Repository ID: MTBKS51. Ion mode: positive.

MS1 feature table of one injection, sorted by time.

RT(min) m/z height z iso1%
17.99 112.960 4.9e1 - -
17.99 180.992 4.8e1 - -
18.00 223.986 3.9e1 - -
18.01 263.862 6.5e1 - -
18.01 305.886 4.6e1 - -
18.02 303.884 7.9e1 - -
18.02 509.705 5.1e1 - -
18.03 318.789 6.8e1 - -
18.03 481.715 4.4e1 - -
18.03 361.788 3.4e1 - -
18.03 176.971 3.3e1 - -
18.04 184.987 7.9e1 - -
18.05 276.893 6.5e1 - -
18.05 263.866 5.5e1 - -
18.05 102.014 4.1e1 - -
18.06 131.971 4.0e1 - -
18.06 130.011 3.5e1 - -
18.09 156.969 6.5e1 - -
18.09 130.008 4.0e1 - -
18.12 140.959 4.1e1 - -
18.13 117.938 3.8e1 - -
18.22 158.003 6.1e1 - -
18.24 287.888 6.9e1 - -
18.33 263.864 3.5e1 - -
18.41 143.960 6.1e1 - -
18.41 186.958 5.2e1 - -
18.44 145.933 5.1e1 - -
18.46 159.969 4.7e1 - -
18.58 145.930 4.5e1 - -
18.65 142.960 3.9e1 - -
18.68 146.939 5.4e1 - -
18.71 145.933 4.5e1 - -
18.77 146.936 4.4e1 - -
18.86 107.953 3.3e1 - -
18.87 117.937 5.3e1 - -
18.91 145.934 5.5e1 - -
18.98 186.956 3.4e1 - -
19.20 145.930 5.0e1 - -
19.39 135.946 7.2e1 - -
19.45 145.930 5.7e1 - -
